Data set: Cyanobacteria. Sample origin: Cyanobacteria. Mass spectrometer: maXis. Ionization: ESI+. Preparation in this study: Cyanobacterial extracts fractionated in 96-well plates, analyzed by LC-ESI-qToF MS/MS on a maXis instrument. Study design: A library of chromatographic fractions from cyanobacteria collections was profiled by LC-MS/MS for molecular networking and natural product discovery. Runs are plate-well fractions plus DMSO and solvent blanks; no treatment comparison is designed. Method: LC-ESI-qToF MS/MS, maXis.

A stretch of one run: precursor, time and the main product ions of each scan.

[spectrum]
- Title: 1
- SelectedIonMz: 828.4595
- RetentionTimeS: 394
m/z | rel_int
----- | -----
205.1304 | 12
209.1148 | 12
227.0251 | 12
268.0946 | 18
288.9170 | 14
305.1682 | 12
315.1896 | 12
349.1979 | 12
432.2076 | 13
434.9013 | 15
447.8846 | 13
448.0784 | 17
470.2247 | 15
490.1853 | 15
552.2505 | 13
552.9383 | 14
565.3298 | 14
605.0894 | 13
636.3857 | 17
648.3604 | 12
658.3998 | 12
693.0876 | 12
715.4303 | 27
716.4410 | 25
727.4413 | 13
733.4228 | 12
734.4109 | 13
737.2981 | 13
743.4991 | 17
744.4219 | 13
747.4508 | 16
764.4409 | 14
786.9516 | 14
826.4840 | 16
826.7379 | 13
828.4485 | 100

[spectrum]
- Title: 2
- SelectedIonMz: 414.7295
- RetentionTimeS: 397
m/z | rel_int
----- | -----
121.0992 | 3
137.0583 | 4
149.1363 | 7
158.9695 | 4
161.0566 | 4
168.1138 | 3
191.0726 | 4
192.1747 | 4
220.1605 | 8
242.2050 | 3
248.1605 | 4
249.0863 | 6
264.1090 | 4
278.9100 | 3
285.1134 | 4
286.1090 | 3
299.1611 | 4
309.2426 | 5
321.6996 | 5
332.2079 | 4
352.1915 | 4
353.6676 | 4
355.1851 | 4
355.6692 | 5
361.2462 | 4
366.6912 | 5
371.1448 | 6
372.1693 | 4
375.7178 | 4
383.7266 | 4
385.7137 | 4
386.8403 | 4
406.2074 | 4
412.2024 | 4
413.2173 | 7
414.7234 | 100

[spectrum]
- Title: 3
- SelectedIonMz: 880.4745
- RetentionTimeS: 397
m/z | rel_int
----- | -----
150.0906 | 8
171.0764 | 8
175.0984 | 8
183.0670 | 8
226.9470 | 10
271.0224 | 8
325.2183 | 8
345.1854 | 8
382.0714 | 8
400.0215 | 8
482.3072 | 10
555.3135 | 7
557.3273 | 10
569.7629 | 7
579.1413 | 10
693.4108 | 12
694.4083 | 8
768.4561 | 8
785.4277 | 8
790.4345 | 6
795.0231 | 7
810.4374 | 9
812.4774 | 100
812.7081 | 9
813.4766 | 89
813.5878 | 8
813.7524 | 11
814.4846 | 31
815.4653 | 9
815.5093 | 9
831.4032 | 6
876.5218 | 13
877.4892 | 12
877.5618 | 10
878.4810 | 7
878.9266 | 8

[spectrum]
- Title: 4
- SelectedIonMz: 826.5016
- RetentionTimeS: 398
m/z | rel_int
----- | -----
91.9868 | 2
194.1221 | 2
322.1961 | 2
345.2184 | 2
347.2072 | 2
393.7213 | 2
402.2496 | 3
415.2206 | 2
429.7202 | 2
431.7111 | 2
450.2084 | 2
467.2032 | 2
534.2886 | 2
585.3343 | 2
643.3941 | 2
679.4406 | 2
704.3878 | 7
705.3835 | 2
705.4716 | 2
706.3517 | 2
707.4326 | 10
708.4323 | 8
710.3915 | 3
725.4577 | 2
764.5009 | 3
765.4878 | 3
766.5081 | 2
777.3330 | 2
780.9330 | 2
782.4716 | 5
808.4911 | 3
809.4778 | 2
823.5107 | 2
824.5386 | 2
824.9797 | 2
826.4921 | 100

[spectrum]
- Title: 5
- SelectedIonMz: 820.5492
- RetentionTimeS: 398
m/z | rel_int
----- | -----
100.1109 | 17
104.0752 | 12
107.0853 | 17
145.1072 | 11
175.1034 | 18
183.1043 | 10
189.1243 | 15
191.1415 | 11
199.1460 | 11
271.1732 | 12
302.1992 | 10
303.1906 | 48
310.1989 | 15
323.2293 | 46
324.2357 | 12
402.2715 | 14
403.2618 | 16
415.7276 | 11
422.7307 | 11
423.7121 | 10
424.7037 | 17
438.2854 | 14
505.3331 | 25
529.3638 | 18
530.3633 | 13
547.3691 | 12
548.3582 | 14
576.3832 | 13
577.4041 | 11
632.4280 | 12
802.5302 | 70
803.5406 | 31
808.4865 | 14
816.4896 | 34
817.4960 | 11
820.5439 | 100

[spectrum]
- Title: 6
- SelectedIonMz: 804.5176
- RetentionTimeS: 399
m/z | rel_int
----- | -----
86.0923 | 8
157.1080 | 8
160.0932 | 8
179.0686 | 8
194.1110 | 8
214.1483 | 13
215.1471 | 9
228.1602 | 11
229.1562 | 9
283.2014 | 30
284.2059 | 8
297.2169 | 41
298.2171 | 17
299.2413 | 9
309.2182 | 8
311.1981 | 10
325.2135 | 26
359.1951 | 8
407.7333 | 8
414.7220 | 22
424.2829 | 49
425.2881 | 11
430.2650 | 8
438.3026 | 25
439.3009 | 14
443.2170 | 9
498.3269 | 8
502.1285 | 8
570.8801 | 9
611.4067 | 8
678.3525 | 13
790.4927 | 100
791.4919 | 45
792.4749 | 12
802.5153 | 9
804.5103 | 56

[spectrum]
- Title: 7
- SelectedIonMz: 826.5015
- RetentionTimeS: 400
m/z | rel_int
----- | -----
121.1045 | 1
166.1276 | 1
201.1394 | 1
221.1736 | 1
267.0984 | 1
329.1774 | 1
331.1245 | 1
401.2451 | 1
404.2346 | 1
414.7259 | 2
444.2403 | 1
448.2569 | 1
467.2552 | 1
545.3037 | 1
564.8144 | 1
581.2849 | 1
612.3544 | 1
704.3880 | 1
707.4349 | 3
707.5122 | 1
708.4383 | 3
709.4427 | 1
728.2471 | 1
731.8663 | 1
741.3085 | 1
764.4870 | 1
765.4848 | 1
782.4634 | 1
804.5582 | 1
805.5427 | 1
808.4938 | 1
809.4800 | 1
822.5414 | 2
823.5424 | 1
824.4821 | 1
826.4943 | 100

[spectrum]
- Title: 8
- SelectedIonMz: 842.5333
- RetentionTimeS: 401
m/z | rel_int
----- | -----
226.9594 | 1
237.0816 | 1
369.1656 | 1
402.2664 | 1
447.2600 | 2
448.2635 | 1
497.4793 | 1
533.3402 | 1
574.3560 | 1
582.1925 | 1
590.3416 | 1
601.3945 | 1
635.9257 | 1
640.3975 | 1
641.3855 | 1
658.3911 | 3
659.3943 | 2
661.3794 | 1
672.4019 | 2
673.4131 | 5
674.4130 | 1
721.3942 | 1
739.4609 | 3
740.4715 | 2
743.8690 | 1
744.4490 | 3
755.5366 | 1
756.4523 | 2
757.4741 | 12
758.4800 | 5
759.4724 | 3
771.4934 | 1
772.6736 | 1
824.4882 | 1
840.4677 | 1
842.5255 | 100

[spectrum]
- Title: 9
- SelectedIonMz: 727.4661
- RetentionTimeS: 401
m/z | rel_int
----- | -----
161.0998 | 4
197.0785 | 6
243.1200 | 4
359.3276 | 3
362.8373 | 4
362.9238 | 4
368.1147 | 5
399.2383 | 4
420.1816 | 3
424.9029 | 4
436.2186 | 5
468.1465 | 5
522.8317 | 4
567.1918 | 4
649.3560 | 4
692.7059 | 4
695.3801 | 4
707.2551 | 4
715.8506 | 4
725.4214 | 3
727.4606 | 100

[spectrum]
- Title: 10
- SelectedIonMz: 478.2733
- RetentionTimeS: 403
m/z | rel_int
----- | -----
109.0676 | 6
111.0575 | 3
153.0952 | 3
168.0800 | 4
177.1325 | 3
181.0907 | 4
186.1393 | 4
187.1100 | 3
189.0917 | 3
192.1088 | 4
265.0954 | 4
304.9113 | 4
305.1720 | 9
313.1297 | 3
335.1461 | 5
347.1889 | 3
352.3182 | 4
364.2262 | 3
365.2107 | 4
367.1988 | 3
377.1201 | 3
388.2514 | 3
389.9357 | 3
442.2502 | 4
464.0729 | 4
475.3062 | 6
476.3008 | 2
478.2683 | 100

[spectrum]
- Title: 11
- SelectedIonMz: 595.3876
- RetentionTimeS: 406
m/z | rel_int
----- | -----
149.1221 | 5
151.0777 | 7
153.0522 | 6
158.9649 | 7
175.9585 | 5
262.1517 | 5
276.1322 | 6
299.1456 | 5
315.1938 | 5
320.1032 | 6
321.1795 | 6
324.1146 | 6
341.1230 | 6
382.0724 | 6
419.2686 | 6
421.8360 | 5
442.2841 | 6
456.2602 | 5
483.2618 | 6
495.1608 | 6
509.2789 | 6
577.1296 | 9
578.1326 | 7
592.4061 | 5
593.4243 | 7
595.3833 | 100

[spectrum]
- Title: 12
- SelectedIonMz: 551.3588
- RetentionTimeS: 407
m/z | rel_int
----- | -----
100.1155 | 4
122.1003 | 4
164.0870 | 4
192.0427 | 4
193.0508 | 5
200.1050 | 4
204.1116 | 4
219.1362 | 4
241.1195 | 5
272.2892 | 4
275.7651 | 4
302.0856 | 4
302.8471 | 4
307.1921 | 4
321.1330 | 4
321.2328 | 4
345.1858 | 5
373.1960 | 4
406.7340 | 6
414.8624 | 4
415.2436 | 5
437.2337 | 4
438.2223 | 6
467.1654 | 4
469.8320 | 8
478.8178 | 4
478.9528 | 4
483.7824 | 4
488.8123 | 4
501.7593 | 5
513.3141 | 5
528.0013 | 4
529.9675 | 4
536.9982 | 4
549.3927 | 4
551.3563 | 100

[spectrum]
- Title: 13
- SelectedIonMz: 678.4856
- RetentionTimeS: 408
m/z | rel_int
----- | -----
149.0613 | 70
205.1194 | 57
209.1123 | 60
214.1182 | 57
226.9491 | 97
245.9711 | 59
247.2057 | 100
259.1248 | 63
275.1903 | 60
304.9845 | 59
345.1784 | 57
358.9883 | 57
361.2394 | 63
375.2524 | 65
395.8417 | 59
397.0028 | 59
431.1910 | 65
436.2022 | 84
449.2554 | 71
512.2711 | 75
534.1011 | 60
555.3756 | 60
581.3671 | 60
649.3622 | 68
661.2845 | 60
661.4424 | 54
675.3457 | 43
676.3209 | 48

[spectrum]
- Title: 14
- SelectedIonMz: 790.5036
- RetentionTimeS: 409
m/z | rel_int
----- | -----
152.1116 | 6
180.0983 | 11
194.1250 | 4
214.1423 | 7
215.1456 | 9
226.9510 | 4
248.1576 | 4
254.1410 | 5
264.1645 | 4
283.2001 | 19
297.2239 | 4
298.2190 | 4
311.1914 | 18
326.2173 | 4
375.2786 | 4
409.8584 | 4
424.2786 | 20
425.2818 | 5
430.2405 | 4
452.8631 | 4
481.3073 | 4
482.7056 | 4
525.3272 | 5
566.8976 | 4
591.1830 | 4
596.1198 | 4
600.7842 | 4
653.1149 | 4
736.8015 | 4
745.4576 | 4
770.4594 | 5
772.3419 | 4
787.4310 | 5
788.3386 | 4
788.4776 | 92
790.4951 | 100

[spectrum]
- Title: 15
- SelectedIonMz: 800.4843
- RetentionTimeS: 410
m/z | rel_int
----- | -----
96.9034 | 20
159.0676 | 15
178.1351 | 15
184.1368 | 31
194.1137 | 31
205.1163 | 15
228.1598 | 45
229.1624 | 15
266.1755 | 16
297.2160 | 98
298.2164 | 21
325.0177 | 20
325.2118 | 77
325.9297 | 20
326.2195 | 18
375.2593 | 15
423.1486 | 16
423.2141 | 20
438.2972 | 100
439.3045 | 14
440.3058 | 16
465.1838 | 14
489.1022 | 14
521.3339 | 16
532.3081 | 18
592.2095 | 20
614.7682 | 14
658.7527 | 16
660.3833 | 15
666.2115 | 14
691.4332 | 15
697.4333 | 14
739.3375 | 15
796.4725 | 25
797.3939 | 14
800.4788 | 48

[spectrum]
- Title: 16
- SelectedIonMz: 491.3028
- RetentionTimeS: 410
m/z | rel_int
----- | -----
113.0399 | 4
121.0665 | 7
130.0801 | 7
149.1340 | 4
172.0751 | 5
174.9485 | 5
187.0445 | 5
200.1160 | 4
238.0693 | 4
241.0420 | 4
241.1254 | 5
250.1242 | 5
288.9171 | 3
318.1829 | 3
341.2805 | 5
371.8702 | 4
378.3170 | 4
379.1634 | 4
387.2526 | 4
410.0115 | 5
421.2132 | 4
424.1850 | 4
437.1833 | 4
445.2939 | 5
447.2701 | 4
470.6861 | 6
473.2415 | 4
489.2959 | 5
489.3576 | 4
491.2968 | 100

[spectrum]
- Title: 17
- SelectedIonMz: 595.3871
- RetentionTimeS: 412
m/z | rel_int
----- | -----
127.0371 | 1
134.9415 | 1
168.0751 | 2
175.0721 | 1
191.0974 | 1
199.1007 | 1
223.1016 | 1
226.9603 | 1
248.2076 | 1
281.8829 | 1
297.2373 | 1
309.8975 | 1
331.1754 | 1
349.2142 | 1
352.2169 | 1
355.9207 | 1
375.2551 | 1
379.1786 | 1
430.0543 | 1
469.1411 | 1
469.2333 | 1
473.7521 | 1
480.8790 | 1
505.7967 | 1
518.1811 | 1
520.7698 | 1
528.7043 | 1
532.3443 | 1
534.0632 | 1
554.0760 | 1
555.2244 | 1
555.3229 | 1
575.4018 | 1
592.4365 | 1
593.2765 | 2
595.3818 | 100

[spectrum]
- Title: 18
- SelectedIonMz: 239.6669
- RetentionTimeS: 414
m/z | rel_int
----- | -----
132.9833 | 24
151.0848 | 26
154.1111 | 33
165.1039 | 30
204.1176 | 58
215.9621 | 32
218.1353 | 80
225.1427 | 100
226.1504 | 29

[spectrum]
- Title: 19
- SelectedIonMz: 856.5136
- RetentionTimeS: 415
m/z | rel_int
----- | -----
169.0829 | 5
191.1468 | 5
192.1112 | 4
207.0962 | 5
234.1269 | 4
242.9116 | 4
243.9395 | 4
255.0171 | 5
288.1593 | 5
356.1684 | 5
375.2430 | 4
380.1906 | 4
391.2566 | 4
422.2293 | 5
458.2250 | 4
479.1650 | 4
509.2534 | 4
583.3108 | 5
677.3478 | 4
723.7681 | 4
734.4058 | 5
737.4471 | 7
738.4875 | 5
773.4418 | 5
781.4553 | 4
812.4713 | 4
821.2809 | 5
821.4749 | 4
824.4716 | 9
838.4874 | 4
840.4134 | 4
844.8737 | 4
856.5019 | 100

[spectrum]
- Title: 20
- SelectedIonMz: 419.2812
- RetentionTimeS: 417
m/z | rel_int
----- | -----
96.0432 | 2
111.0427 | 2
146.0919 | 2
157.0356 | 2
177.0607 | 2
178.9967 | 1
220.1268 | 2
220.1682 | 2
230.9978 | 2
233.1627 | 2
239.1328 | 2
239.1790 | 2
281.1082 | 2
281.1349 | 2
292.1306 | 2
293.1348 | 3
295.0214 | 2
296.1541 | 2
299.1306 | 2
305.2272 | 1
309.2776 | 1
328.1647 | 2
333.1660 | 1
336.1448 | 2
347.1849 | 3
350.9928 | 1
367.1602 | 2
372.4536 | 2
374.1186 | 2
376.1926 | 1
386.0579 | 2
398.3356 | 1
414.7197 | 2
416.2898 | 2
417.7286 | 2
419.2758 | 100

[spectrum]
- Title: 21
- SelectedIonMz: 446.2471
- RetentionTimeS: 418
m/z | rel_int
----- | -----
115.9577 | 6
125.0584 | 7
140.9846 | 7
170.0371 | 7
185.1062 | 7
193.0176 | 8
199.0983 | 6
202.1316 | 8
213.2192 | 6
217.0962 | 7
221.1147 | 8
223.0931 | 6
243.9463 | 7
261.1481 | 6
272.1250 | 6
282.6927 | 6
316.1095 | 6
335.3030 | 6
339.1700 | 7
348.2247 | 6
366.1929 | 6
375.2562 | 13
377.2596 | 7
421.7255 | 7
446.2438 | 100

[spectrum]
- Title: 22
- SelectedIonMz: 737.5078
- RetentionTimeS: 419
m/z | rel_int
----- | -----
159.0778 | 6
193.1420 | 8
209.1180 | 6
228.1184 | 6
241.1133 | 8
249.1025 | 6
271.0918 | 10
280.1585 | 7
305.1826 | 6
323.2372 | 6
337.1679 | 8
337.8663 | 7
346.2368 | 6
348.0873 | 7
367.6950 | 6
375.2503 | 13
376.2589 | 6
391.2182 | 7
409.8226 | 8
422.3306 | 6
458.1751 | 7
467.1611 | 6
470.7643 | 8
484.0714 | 6
498.7545 | 6
503.2941 | 7
518.2094 | 8
650.7069 | 7
663.6923 | 6
671.3851 | 6
672.9332 | 7
731.1136 | 6
733.4211 | 6
734.5620 | 7
735.3622 | 7
737.5052 | 100

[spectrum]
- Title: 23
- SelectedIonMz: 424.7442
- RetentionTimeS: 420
m/z | rel_int
----- | -----
149.0952 | 4
169.0426 | 4
194.0391 | 3
253.1300 | 4
267.1181 | 4
281.1173 | 5
281.1486 | 3
285.1104 | 3
299.1521 | 4
313.1860 | 3
359.2256 | 4
362.1713 | 3
362.2383 | 3
363.1520 | 5
363.1899 | 4
364.1957 | 4
373.2418 | 4
374.1922 | 4
376.7221 | 3
377.2109 | 3
384.2342 | 3
385.2453 | 4
392.2295 | 6
392.7238 | 4
394.2343 | 6
399.1826 | 3
400.2252 | 3
414.0436 | 3
417.2060 | 5
420.1798 | 6
421.7335 | 100
422.2346 | 86
422.2834 | 4
422.7358 | 26
423.2338 | 9
424.7419 | 13

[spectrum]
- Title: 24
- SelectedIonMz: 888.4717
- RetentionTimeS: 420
m/z | rel_int
----- | -----
265.1342 | 8
268.9657 | 7
286.0892 | 7
299.1280 | 6
359.2106 | 8
402.7615 | 9
411.8394 | 8
418.1319 | 7
422.2403 | 7
440.2057 | 9
493.2708 | 7
511.2752 | 12
520.2770 | 7
537.2520 | 8
539.2694 | 7
556.3372 | 9
563.3102 | 40
564.3162 | 15
565.3173 | 7
612.3625 | 8
636.4527 | 7
641.3767 | 9
702.3934 | 9
744.2001 | 8
750.5172 | 7
798.4333 | 27
799.4423 | 9
826.4938 | 100
827.4084 | 7
827.5019 | 7
827.7176 | 8
828.4871 | 9
866.4571 | 8
885.4399 | 7
886.4317 | 7
888.4647 | 30

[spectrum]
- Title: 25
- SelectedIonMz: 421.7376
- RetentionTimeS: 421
m/z | rel_int
----- | -----
93.0693 | 2
114.0919 | 1
121.1000 | 2
142.0854 | 2
168.0840 | 1
182.0748 | 2
194.1221 | 1
196.1324 | 2
211.1443 | 2
220.1671 | 1
253.1167 | 2
263.1040 | 2
264.1082 | 2
280.1351 | 2
281.1196 | 4
282.1193 | 4
299.1274 | 6
304.1260 | 2
327.1560 | 1
361.1883 | 2
361.2507 | 2
362.2486 | 2
363.1566 | 2
371.2133 | 2
371.7146 | 2
376.1921 | 2
394.1964 | 2
395.2037 | 1
399.7146 | 1
400.2223 | 2
417.2040 | 5
419.1960 | 3
419.2763 | 26
419.3392 | 2
420.1833 | 3
421.7333 | 100

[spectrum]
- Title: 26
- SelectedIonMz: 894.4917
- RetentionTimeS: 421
m/z | rel_int
----- | -----
569.3265 | 3
705.3925 | 4
708.4315 | 2
804.4489 | 5
805.4522 | 2
823.4753 | 3
826.4924 | 100
826.9639 | 2
827.4950 | 52
828.4966 | 12
829.5108 | 4
830.4907 | 2

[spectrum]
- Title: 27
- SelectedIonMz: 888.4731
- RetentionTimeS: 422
m/z | rel_int
----- | -----
233.0564 | 5
297.2134 | 5
376.1888 | 4
380.2142 | 4
381.1713 | 4
394.2033 | 8
404.2284 | 5
421.7410 | 4
422.2235 | 6
435.2085 | 5
438.1842 | 6
438.2927 | 5
449.2524 | 5
563.3128 | 61
564.3119 | 12
567.3063 | 7
581.3182 | 6
601.3385 | 8
625.3788 | 4
641.3543 | 15
642.3447 | 6
675.2211 | 5
702.3721 | 14
703.3774 | 7
704.3909 | 8
707.4426 | 5
735.7155 | 5
796.5056 | 4
798.4331 | 20
799.4333 | 24
800.4398 | 14
826.4919 | 100
827.4970 | 9
884.4586 | 6
886.5169 | 7
888.4632 | 31

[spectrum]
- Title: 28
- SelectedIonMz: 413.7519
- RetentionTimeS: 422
m/z | rel_int
----- | -----
146.1064 | 5
151.0798 | 4
194.1203 | 5
211.1480 | 4
220.1666 | 17
221.1439 | 4
228.1603 | 5
232.0547 | 5
248.1638 | 8
255.7680 | 6
266.1786 | 5
275.1674 | 6
308.6815 | 17
310.1814 | 5
325.2081 | 6
330.7019 | 5
335.1056 | 5
336.2397 | 6
339.2464 | 5
343.2115 | 12
343.7076 | 11
346.2695 | 4
348.1832 | 5
352.7102 | 6
353.7014 | 6
354.2194 | 8
355.2126 | 8
357.2120 | 6
361.2512 | 8
363.2149 | 5
389.2059 | 6
392.7285 | 11
393.2261 | 11
399.7551 | 8
400.2652 | 5
413.7469 | 100

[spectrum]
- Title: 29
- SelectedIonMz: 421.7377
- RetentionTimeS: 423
m/z | rel_int
----- | -----
121.1015 | 3
149.1340 | 1
178.1245 | 1
181.1299 | 1
183.0861 | 1
194.1165 | 1
220.1721 | 1
223.1167 | 1
226.0846 | 1
253.1267 | 1
263.1059 | 4
281.1183 | 2
299.1269 | 2
306.1517 | 2
317.1518 | 1
326.1361 | 1
331.1246 | 1
337.1808 | 1
352.6880 | 1
360.6824 | 1
371.2112 | 2
376.1898 | 1
380.2007 | 1
386.2362 | 1
391.1977 | 1
394.1967 | 1
414.7262 | 1
417.2075 | 2
419.2754 | 11
420.1910 | 2
420.2368 | 1
421.7337 | 100

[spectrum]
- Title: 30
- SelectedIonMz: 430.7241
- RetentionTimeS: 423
m/z | rel_int
----- | -----
142.0865 | 14
146.0054 | 8
173.1368 | 8
176.0533 | 8
177.0212 | 8
177.9599 | 8
183.0216 | 7
199.1150 | 9
201.0265 | 8
207.0478 | 8
211.0824 | 7
212.1277 | 7
226.9484 | 12
242.2146 | 7
274.1906 | 8
280.1349 | 9
295.1482 | 9
301.1624 | 8
307.2025 | 11
323.2762 | 10
325.2073 | 7
325.2690 | 7
327.1624 | 9
340.0901 | 12
353.1966 | 8
361.2510 | 16
362.2563 | 11
369.6719 | 8
379.1325 | 8
387.2166 | 7
401.2610 | 9
407.7096 | 8
408.7046 | 13
415.1620 | 8
429.2165 | 13
430.7193 | 100

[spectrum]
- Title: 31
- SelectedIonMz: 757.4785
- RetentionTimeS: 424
m/z | rel_int
----- | -----
159.0800 | 6
192.1748 | 6
213.1666 | 6
242.0596 | 8
270.1549 | 7
307.1568 | 6
326.7494 | 6
345.2204 | 11
348.1982 | 7
349.1898 | 6
371.2102 | 6
389.1457 | 6
393.2476 | 6
401.7353 | 7
422.2440 | 7
445.2643 | 6
447.2695 | 9
460.2693 | 6
492.2763 | 6
533.4059 | 7
534.3256 | 6
550.7409 | 6
562.3118 | 7
569.3495 | 8
587.3563 | 6
592.1849 | 8
615.3849 | 6
632.3560 | 6
657.5779 | 6
661.3766 | 69
662.3771 | 26
664.3887 | 6
672.3971 | 6
736.4986 | 6
753.4256 | 6
757.4741 | 100

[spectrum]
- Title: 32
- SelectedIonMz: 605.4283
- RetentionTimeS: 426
m/z | rel_int
----- | -----
143.0406 | 7
169.0727 | 6
174.8721 | 5
177.0952 | 6
189.0450 | 5
226.9501 | 6
239.1237 | 5
254.1663 | 5
261.1821 | 6
263.1221 | 6
281.1384 | 5
315.1613 | 8
331.1823 | 5
339.7709 | 7
350.8401 | 5
365.2217 | 5
422.2359 | 6
431.1779 | 7
441.6933 | 6
463.2496 | 5
464.8274 | 5
492.3205 | 6
511.4526 | 6
528.2197 | 6
573.4272 | 5
589.2535 | 5
603.3185 | 5
603.4554 | 6
605.4224 | 100

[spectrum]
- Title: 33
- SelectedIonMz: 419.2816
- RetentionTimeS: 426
m/z | rel_int
----- | -----
95.0917 | 8
127.0358 | 7
149.9664 | 7
153.0163 | 6
158.9646 | 8
161.1022 | 7
167.0473 | 6
177.1270 | 9
192.0534 | 8
196.1333 | 13
203.0747 | 7
213.0707 | 10
215.1910 | 8
234.1820 | 7
258.1065 | 7
263.1178 | 7
274.1014 | 7
278.1894 | 8
281.1207 | 12
284.1733 | 7
287.1707 | 6
295.1036 | 7
296.1545 | 8
305.1265 | 8
311.1146 | 8
324.1570 | 6
333.1157 | 6
352.6804 | 7
358.2000 | 7
360.6792 | 8
363.0000 | 7
371.1971 | 9
373.2261 | 10
377.1700 | 6
417.2633 | 6
419.2763 | 100

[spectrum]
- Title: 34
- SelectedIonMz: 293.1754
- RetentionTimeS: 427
m/z | rel_int
----- | -----
120.9373 | 6
131.0831 | 5
142.1187 | 4
143.9731 | 4
158.9621 | 14
160.1336 | 5
176.8967 | 5
178.9994 | 5
181.0446 | 5
181.1254 | 5
187.0744 | 4
188.0803 | 6
188.9712 | 6
195.1412 | 4
199.1458 | 4
205.1505 | 5
207.1279 | 4
211.0217 | 7
250.1242 | 5
252.2376 | 4
253.0665 | 4
255.2145 | 9
273.2173 | 4
277.2180 | 4
291.1879 | 3
291.2269 | 4
293.1719 | 100

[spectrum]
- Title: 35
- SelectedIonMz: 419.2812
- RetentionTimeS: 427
m/z | rel_int
----- | -----
120.0873 | 63
121.1024 | 100
127.0389 | 90
166.1190 | 70
178.0554 | 66
188.0667 | 55
239.1237 | 54
245.2191 | 70
253.1203 | 54
264.1142 | 54
269.1614 | 61
271.1373 | 39
275.8970 | 67
299.1278 | 75
300.1338 | 64
324.1212 | 58
324.1499 | 64
333.6645 | 78
337.1821 | 52
349.2422 | 60
361.2418 | 54
362.2079 | 54
371.2103 | 63
379.3340 | 67
413.2500 | 69

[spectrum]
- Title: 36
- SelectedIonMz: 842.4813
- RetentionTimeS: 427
m/z | rel_int
----- | -----
175.0801 | 10
213.1579 | 9
245.1194 | 9
253.1646 | 9
365.1952 | 11
375.2437 | 9
375.2785 | 12
430.7112 | 11
451.9629 | 9
505.2600 | 10
605.3687 | 10
625.5931 | 9
656.3793 | 11
657.3893 | 10
660.3984 | 10
661.3745 | 23
713.2431 | 13
720.3409 | 15
730.3863 | 16
740.4471 | 10
740.5067 | 10
753.7044 | 10
754.4477 | 10
754.7484 | 13
755.4559 | 32
756.4680 | 28
757.4594 | 13
758.5144 | 9
765.2448 | 10
780.4662 | 16
799.4633 | 10
807.3840 | 10
825.6226 | 10
839.3301 | 10
839.5869 | 12
840.5043 | 100

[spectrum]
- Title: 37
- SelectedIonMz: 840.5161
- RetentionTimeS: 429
m/z | rel_int
----- | -----
120.9876 | 3
121.0446 | 3
226.9509 | 5
311.1112 | 4
360.2636 | 3
366.0477 | 3
421.7372 | 3
427.7217 | 3
432.7335 | 3
456.8889 | 3
479.2964 | 4
489.2695 | 3
515.3086 | 3
534.2200 | 3
548.2637 | 3
567.3395 | 4
569.2600 | 3
637.3767 | 4
640.4052 | 3
647.3704 | 3
661.4066 | 3
720.3555 | 4
748.3864 | 3
755.4563 | 10
756.4499 | 5
757.4557 | 6
776.7399 | 3
780.4634 | 4
801.5020 | 3
814.5394 | 3
820.5568 | 6
830.2215 | 3
837.5131 | 4
838.4741 | 4
838.9958 | 3
840.5076 | 100

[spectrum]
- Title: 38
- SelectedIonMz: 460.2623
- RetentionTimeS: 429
m/z | rel_int
----- | -----
105.0702 | 9
114.0665 | 10
117.0662 | 10
153.0532 | 8
156.0745 | 9
192.1197 | 9
198.0912 | 8
225.2387 | 9
278.2592 | 13
309.7471 | 11
313.2493 | 8
329.1825 | 10
333.0432 | 9
333.1921 | 8
345.1748 | 9
361.1709 | 11
365.1572 | 8
367.2787 | 8
379.2022 | 8
405.8710 | 9
408.1678 | 8
412.7080 | 9
413.7236 | 8
421.7372 | 8
422.2401 | 9
425.7031 | 10
436.2183 | 9
441.4801 | 7
442.2500 | 10
446.3613 | 8
457.3059 | 8
458.3304 | 5
460.2602 | 100

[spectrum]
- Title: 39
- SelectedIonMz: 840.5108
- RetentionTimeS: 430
m/z | rel_int
----- | -----
120.1551 | 3
128.9568 | 2
226.9496 | 3
235.1275 | 4
289.1408 | 3
329.1819 | 3
341.1486 | 3
343.1661 | 3
419.2074 | 3
422.2488 | 4
449.6816 | 3
460.2694 | 3
506.8816 | 3
549.2995 | 3
597.3116 | 3
718.3618 | 3
719.5676 | 3
724.4016 | 3
727.2441 | 3
727.3994 | 4
740.5878 | 3
755.4584 | 7
756.4579 | 3
768.4669 | 3
778.4763 | 3
795.5918 | 3
798.4411 | 3
812.1710 | 3
814.5380 | 3
822.8011 | 3
836.3378 | 3
836.5698 | 3
837.3121 | 3
837.4861 | 4
838.9058 | 3
840.5033 | 100

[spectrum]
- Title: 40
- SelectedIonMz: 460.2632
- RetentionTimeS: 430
m/z | rel_int
----- | -----
67.0465 | 5
114.0879 | 6
117.0706 | 4
120.0853 | 5
141.0532 | 5
185.0521 | 6
205.0909 | 7
217.0669 | 4
228.0853 | 5
262.1130 | 5
268.0364 | 5
288.9229 | 5
317.2039 | 6
348.1913 | 6
363.2114 | 4
379.2066 | 5
380.8556 | 5
384.2462 | 5
424.2224 | 4
425.7529 | 6
428.7437 | 6
430.7036 | 5
434.8108 | 5
460.2586 | 100
